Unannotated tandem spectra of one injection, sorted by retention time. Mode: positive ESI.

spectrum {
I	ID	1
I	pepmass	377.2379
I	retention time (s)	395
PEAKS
144.956;20
159.104;15
189.049;19
227.169;6
251.088;11
252.878;27
263.081;13
271.157;8
274.848;24
295.100;19
308.916;14
310.021;18
319.299;19
321.120;18
331.052;8
339.849;7
340.226;22
340.871;10
344.881;19
349.868;24
359.263;12
360.392;22
374.373;13
374.868;14
375.007;8
375.243;24
377.243;100
}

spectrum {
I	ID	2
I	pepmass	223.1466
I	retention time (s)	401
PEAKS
95.085;21
97.993;19
98.977;22
119.005;20
121.104;37
126.170;7
131.002;23
135.116;11
149.012;40
164.030;27
165.065;19
167.031;29
169.160;38
184.112;20
188.973;15
193.119;36
202.122;100
207.803;5
219.212;21
223.147;56
}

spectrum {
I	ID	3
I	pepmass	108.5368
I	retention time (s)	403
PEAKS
77.996;21
79.021;21
82.022;27
88.022;100
89.007;5
91.032;21
97.031;19
99.878;7
100.030;24
100.100;5
}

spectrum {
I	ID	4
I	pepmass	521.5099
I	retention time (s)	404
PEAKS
89.060;19
109.101;11
140.961;12
211.946;12
230.919;11
249.074;11
268.897;12
310.905;11
311.077;10
349.866;10
377.965;12
427.151;11
430.305;15
432.133;10
443.336;22
444.334;17
447.247;11
460.811;14
464.024;12
498.491;36
502.785;11
507.261;14
507.497;100
508.001;44
509.494;18
512.016;14
516.497;16
519.660;11
}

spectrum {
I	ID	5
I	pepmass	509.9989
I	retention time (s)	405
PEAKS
141.134;32
205.088;41
229.076;24
250.909;37
283.115;23
283.264;31
289.915;34
309.315;40
311.183;60
318.201;24
329.196;58
342.240;23
342.922;23
348.247;26
348.745;28
403.202;32
406.897;30
413.164;23
447.238;26
453.147;27
467.143;28
480.477;36
498.501;35
499.000;28
505.091;26
507.502;100
507.908;23
507.997;26
}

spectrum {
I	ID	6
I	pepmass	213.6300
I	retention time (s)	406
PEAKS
82.980;24
93.073;27
100.994;30
112.991;34
131.003;65
132.004;20
135.112;12
149.012;100
164.982;20
167.025;58
171.033;24
184.234;27
187.045;21
193.114;58
193.940;21
194.129;42
195.119;31
197.158;7
202.119;63
203.050;21
210.012;26
211.197;11
}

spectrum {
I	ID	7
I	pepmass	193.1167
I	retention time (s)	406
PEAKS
95.086;66
107.085;30
111.079;23
131.001;69
139.150;31
149.011;16
152.085;42
156.964;26
157.032;31
166.934;25
167.025;100
169.024;31
169.125;25
169.154;20
174.972;28
175.004;35
177.166;29
185.031;49
193.116;60
}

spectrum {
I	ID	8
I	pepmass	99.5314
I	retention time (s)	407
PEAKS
79.022;48
87.884;7
88.027;100
91.028;22
93.027;25
97.028;96
97.093;9
}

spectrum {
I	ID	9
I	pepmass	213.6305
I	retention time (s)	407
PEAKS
95.087;35
100.993;12
107.083;7
109.101;18
122.029;11
123.116;39
131.003;59
135.114;32
149.007;10
149.135;41
164.984;39
167.025;100
168.019;60
182.036;28
184.163;54
184.942;44
188.813;11
193.122;32
193.951;51
195.098;27
201.944;51
202.124;67
208.046;38
}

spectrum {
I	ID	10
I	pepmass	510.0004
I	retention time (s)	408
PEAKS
89.058;23
99.045;25
152.059;23
153.069;24
158.085;27
177.113;28
183.073;25
189.044;21
228.157;24
232.924;21
233.075;23
281.080;23
302.672;25
311.304;24
363.868;23
377.235;27
389.660;21
391.388;21
433.311;32
484.800;23
489.298;28
498.492;87
498.685;25
499.492;24
501.466;26
507.491;100
507.673;29
507.999;23
}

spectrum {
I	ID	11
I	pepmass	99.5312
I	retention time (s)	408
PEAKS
79.018;100
80.990;19
88.022;25
97.029;62
}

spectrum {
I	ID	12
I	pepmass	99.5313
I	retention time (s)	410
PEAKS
79.019;19
88.024;100
91.028;18
97.027;46
}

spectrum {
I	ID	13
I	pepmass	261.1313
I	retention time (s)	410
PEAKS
81.071;5
164.826;1
167.020;4
201.114;8
206.125;8
212.939;8
217.156;12
221.133;10
223.047;9
233.073;10
261.131;100
}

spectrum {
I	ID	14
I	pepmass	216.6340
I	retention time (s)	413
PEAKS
97.103;84
124.016;9
157.017;77
161.137;54
167.023;55
174.971;78
192.122;100
195.058;16
197.118;86
199.064;55
206.032;62
206.125;71
215.097;55
}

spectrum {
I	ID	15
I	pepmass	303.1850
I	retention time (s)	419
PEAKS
135.116;8
144.957;2
161.133;8
175.938;8
233.100;7
257.225;7
265.936;7
267.152;8
267.179;6
268.170;14
285.176;48
287.193;3
303.184;100
}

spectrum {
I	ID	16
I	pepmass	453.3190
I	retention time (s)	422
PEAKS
110.067;13
176.943;14
240.113;13
241.119;4
277.111;7
290.207;10
302.307;13
307.189;6
309.104;9
338.854;1
355.821;7
369.291;14
371.303;7
385.106;2
385.202;9
397.094;2
413.249;9
414.357;2
432.846;3
436.399;8
453.314;100
}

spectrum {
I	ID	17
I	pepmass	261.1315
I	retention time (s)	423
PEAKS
156.998;2
184.095;6
230.925;6
243.213;6
261.133;100
}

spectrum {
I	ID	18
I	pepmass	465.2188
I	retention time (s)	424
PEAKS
153.089;9
228.977;7
234.074;9
237.183;7
253.200;9
271.199;29
278.101;8
287.186;8
289.196;19
290.210;7
299.906;9
314.846;9
315.218;21
333.231;16
341.236;14
360.248;8
365.263;7
368.880;9
369.286;10
385.257;13
387.994;13
392.851;10
403.272;29
405.262;7
430.834;14
446.844;7
449.526;9
465.222;100
}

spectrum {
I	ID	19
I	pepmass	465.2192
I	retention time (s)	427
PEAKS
157.079;7
189.043;8
251.084;9
251.168;22
259.865;11
260.910;7
269.172;7
271.142;7
287.194;18
289.205;17
301.253;6
315.220;8
315.243;7
316.226;9
329.202;26
333.230;14
334.241;7
341.231;12
365.158;7
376.811;7
385.259;14
403.272;45
404.272;8
421.295;7
428.803;9
428.839;10
450.234;7
465.218;100
}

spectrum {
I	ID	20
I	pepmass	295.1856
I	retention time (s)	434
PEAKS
145.013;7
154.054;9
163.026;13
176.069;60
179.017;7
189.044;10
191.112;9
193.038;8
206.919;10
219.059;5
230.933;6
233.077;5
237.064;13
242.087;8
247.082;7
254.287;6
263.079;34
266.948;6
273.179;24
278.910;8
280.915;10
281.092;12
283.261;37
295.185;100
}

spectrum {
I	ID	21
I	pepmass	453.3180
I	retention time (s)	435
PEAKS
239.156;5
273.161;6
293.176;4
304.898;8
336.893;5
341.852;5
350.015;7
354.211;4
362.357;6
382.870;6
390.048;3
406.142;5
410.227;8
410.650;1
435.381;6
441.281;5
447.245;3
451.297;10
453.320;100
}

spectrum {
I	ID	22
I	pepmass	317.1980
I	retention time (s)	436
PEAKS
95.063;2
145.051;4
146.048;5
167.068;11
168.066;5
175.033;3
176.018;2
176.070;3
176.133;2
189.047;5
198.082;20
201.052;6
207.053;5
211.205;4
219.055;6
237.068;4
263.070;8
264.083;6
266.913;2
267.069;3
283.264;22
284.267;5
306.901;3
307.105;13
307.189;3
308.118;2
315.269;5
317.195;100
}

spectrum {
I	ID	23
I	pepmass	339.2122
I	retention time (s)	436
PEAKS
98.101;8
99.120;14
163.033;5
167.064;12
179.163;10
181.038;9
189.045;19
189.079;19
211.089;31
220.101;48
236.853;9
237.060;11
238.056;7
263.086;8
281.091;8
283.266;44
284.270;24
289.094;18
298.921;9
303.116;7
307.106;22
310.901;7
321.160;6
327.158;6
337.199;14
337.238;10
337.706;5
339.210;100
}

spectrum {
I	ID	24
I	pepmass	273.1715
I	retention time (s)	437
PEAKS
132.044;17
137.008;4
154.057;87
156.063;6
175.028;9
187.025;4
219.053;8
239.115;5
251.156;12
254.928;4
260.169;6
262.922;5
263.081;30
273.173;100
}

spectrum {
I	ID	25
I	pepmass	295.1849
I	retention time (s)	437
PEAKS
135.115;4
145.048;3
175.028;5
175.066;4
176.069;20
177.072;6
183.075;3
187.038;4
189.044;6
201.174;4
207.046;4
219.057;8
230.933;3
237.063;6
263.082;18
264.080;3
265.158;5
270.248;2
277.106;6
283.263;23
284.275;3
284.297;2
293.156;3
293.191;5
295.186;100
}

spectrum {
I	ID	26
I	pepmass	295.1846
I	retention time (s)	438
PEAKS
154.052;2
156.055;8
162.937;7
175.028;5
176.071;14
177.035;5
177.068;6
194.907;3
198.956;5
211.056;6
218.891;6
219.053;10
230.226;1
237.029;5
251.104;4
263.083;18
278.902;7
281.091;5
283.263;24
287.076;4
289.089;4
295.185;100
}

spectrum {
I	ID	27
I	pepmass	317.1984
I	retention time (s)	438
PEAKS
121.025;6
145.053;14
167.062;16
181.048;2
189.079;12
197.068;7
198.076;10
202.080;3
205.041;4
219.054;4
225.066;3
237.064;5
263.082;11
283.262;7
284.275;10
285.272;4
292.828;3
292.891;5
295.176;5
295.694;7
298.279;2
299.163;5
307.059;5
307.101;7
307.222;5
308.911;4
309.095;4
317.199;100
}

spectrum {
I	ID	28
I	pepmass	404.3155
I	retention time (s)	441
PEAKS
98.068;2
98.099;2
107.049;3
110.106;2
123.121;3
150.133;2
158.121;3
173.148;3
196.131;12
197.136;3
226.146;2
229.195;4
250.154;3
283.241;2
290.241;3
307.116;2
314.845;2
319.928;3
336.250;5
337.264;2
338.870;2
345.205;2
349.251;2
358.322;4
368.873;4
386.300;4
387.186;2
404.317;100
}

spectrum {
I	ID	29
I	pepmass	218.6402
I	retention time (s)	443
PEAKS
107.086;12
109.100;14
167.023;13
169.102;19
176.949;9
191.060;15
200.927;4
217.108;100
}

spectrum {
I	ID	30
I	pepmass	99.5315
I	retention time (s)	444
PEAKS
88.023;100
90.945;12
}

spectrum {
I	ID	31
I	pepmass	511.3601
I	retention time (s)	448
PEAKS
89.059;3
167.936;5
177.111;5
229.930;4
241.915;3
251.075;3
263.075;3
283.262;4
308.962;4
371.227;3
433.938;3
442.480;3
450.806;3
480.975;4
489.297;4
491.847;2
498.594;4
498.653;4
499.039;5
507.493;10
508.323;8
508.827;16
508.930;3
508.965;3
509.326;3
509.384;4
509.829;4
511.364;100
}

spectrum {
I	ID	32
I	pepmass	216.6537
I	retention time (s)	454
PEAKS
116.975;92
150.011;78
151.158;18
174.976;83
187.134;100
205.138;37
215.120;57
}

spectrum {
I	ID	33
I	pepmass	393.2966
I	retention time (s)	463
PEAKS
239.158;4
253.035;1
326.882;3
333.205;4
339.223;3
340.240;3
358.232;7
370.805;3
376.989;3
393.296;100
}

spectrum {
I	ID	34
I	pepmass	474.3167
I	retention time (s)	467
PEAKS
159.182;7
171.011;2
171.099;2
239.145;5
278.907;7
289.162;6
332.173;3
337.109;2
354.186;6
379.887;12
439.307;3
449.799;13
456.371;5
463.337;8
471.314;9
471.363;7
471.800;10
472.316;8
472.577;3
474.315;100
}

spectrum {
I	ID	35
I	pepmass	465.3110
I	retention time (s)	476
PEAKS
89.065;5
90.062;9
177.120;16
229.044;8
243.120;5
251.077;5
262.913;6
281.873;13
299.947;3
309.180;6
315.181;7
324.372;5
399.834;7
402.246;8
429.184;4
437.230;9
446.866;3
457.216;9
462.305;10
462.796;18
463.261;4
463.371;6
463.409;7
465.311;100
}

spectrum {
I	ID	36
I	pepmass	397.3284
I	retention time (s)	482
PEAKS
96.091;12
135.117;8
190.910;3
197.029;9
220.260;2
263.757;2
275.083;8
276.963;8
353.838;11
356.881;5
358.809;8
359.249;6
370.835;7
395.174;7
395.202;10
395.316;11
397.325;100
}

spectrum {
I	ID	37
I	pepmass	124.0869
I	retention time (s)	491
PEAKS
123.052;6
124.038;16
124.086;100
}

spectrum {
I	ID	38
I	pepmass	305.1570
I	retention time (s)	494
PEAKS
161.067;5
192.039;3
201.084;3
260.082;4
260.886;2
281.889;2
285.824;3
303.181;2
305.159;100
}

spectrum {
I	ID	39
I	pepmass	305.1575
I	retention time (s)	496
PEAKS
184.880;4
234.094;4
245.881;4
258.824;3
286.811;4
303.152;5
305.157;100
}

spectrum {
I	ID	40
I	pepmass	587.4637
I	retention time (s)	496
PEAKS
95.106;5
118.999;3
140.091;5
215.131;6
277.144;3
309.274;4
311.252;7
424.926;3
500.784;5
508.797;4
525.298;4
541.733;6
542.696;3
546.847;4
554.370;4
554.868;4
555.379;3
555.399;3
559.776;4
564.320;4
566.783;4
567.789;3
568.784;5
569.304;8
570.538;5
585.531;3
585.601;5
587.464;100
}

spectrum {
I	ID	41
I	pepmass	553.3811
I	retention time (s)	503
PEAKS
95.009;4
115.962;5
133.104;7
162.904;4
173.149;6
217.113;6
222.983;10
299.277;7
331.230;5
389.246;3
389.299;3
396.266;8
399.753;4
417.266;5
420.793;4
431.934;7
456.834;5
472.875;7
489.774;3
494.118;5
499.209;4
527.983;8
534.515;4
535.476;4
537.005;7
550.436;4
551.348;5
553.385;100
}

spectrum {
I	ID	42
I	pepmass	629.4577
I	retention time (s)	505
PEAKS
150.090;10
157.124;20
167.054;8
181.110;7
240.128;9
291.227;5
310.283;6
311.286;7
314.320;9
323.886;5
402.806;7
411.327;7
414.875;6
429.288;8
444.893;6
469.850;5
518.773;6
520.773;6
540.794;8
548.764;5
561.455;7
583.695;8
584.397;6
587.422;9
613.434;8
627.435;5
627.494;5
629.462;100
}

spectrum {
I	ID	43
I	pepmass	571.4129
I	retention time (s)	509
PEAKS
81.031;21
115.112;100
117.091;25
157.125;28
173.119;20
173.153;98
174.155;34
175.131;18
185.136;32
215.125;16
232.202;17
233.176;36
234.179;21
243.174;16
259.259;19
291.215;15
301.220;19
313.203;20
330.239;16
342.843;17
347.281;31
385.268;15
445.305;17
460.815;18
486.346;27
504.474;20
568.875;19
569.394;19
}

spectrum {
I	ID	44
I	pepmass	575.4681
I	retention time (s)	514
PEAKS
103.078;12
107.071;4
109.100;11
239.147;12
264.232;14
328.314;11
335.228;11
344.816;11
392.409;3
412.148;12
412.844;8
417.823;11
460.809;8
492.022;3
509.951;11
524.963;11
530.351;16
530.800;7
537.445;16
559.455;13
560.539;2
572.453;16
572.657;3
573.031;17
573.431;9
573.518;6
575.463;100
}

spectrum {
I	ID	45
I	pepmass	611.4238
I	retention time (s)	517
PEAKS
127.145;2
173.151;2
174.151;2
175.037;3
214.120;3
228.206;3
261.121;2
270.247;2
413.876;3
427.317;2
476.266;3
500.273;3
519.765;2
529.410;3
548.748;2
550.741;2
577.514;2
595.417;2
608.400;3
608.888;3
609.444;4
611.424;100
}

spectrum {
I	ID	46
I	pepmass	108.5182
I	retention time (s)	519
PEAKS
98.511;100
}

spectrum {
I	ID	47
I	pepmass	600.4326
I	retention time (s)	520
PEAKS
81.031;16
82.039;8
100.085;7
115.112;100
117.089;35
118.096;9
173.158;51
174.155;17
175.131;13
185.130;7
231.198;28
232.197;7
244.195;8
292.215;8
293.222;7
307.240;14
311.244;8
347.295;10
349.264;9
367.273;7
371.235;17
397.280;8
427.301;7
429.279;16
445.313;8
543.408;7
546.384;9
559.365;12
}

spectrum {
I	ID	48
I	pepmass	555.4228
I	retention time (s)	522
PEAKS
81.070;12
135.120;14
216.964;12
243.221;14
253.118;14
299.260;23
301.271;9
311.228;8
311.265;10
313.267;9
320.866;10
399.472;3
422.773;6
444.762;11
445.794;15
461.803;6
481.799;7
515.321;4
520.473;15
522.742;13
529.506;15
537.989;5
552.752;16
553.402;9
553.703;12
555.424;100
}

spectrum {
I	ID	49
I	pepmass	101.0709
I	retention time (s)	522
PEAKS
101.070;100
}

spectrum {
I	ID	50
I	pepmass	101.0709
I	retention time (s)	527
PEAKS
100.076;27
101.071;100
101.565;7
}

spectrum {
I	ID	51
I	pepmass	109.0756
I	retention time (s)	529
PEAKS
108.085;24
109.076;100
}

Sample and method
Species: Homo sapiens
Mass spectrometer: maXis
Extract: ethanol-water 1:1
Method: C18 reverse phase, ESI positive, maXis
Material: facial skin swab
Clinical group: healthy
Data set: Shiseido skin samples
Keywords: skin, beauty products
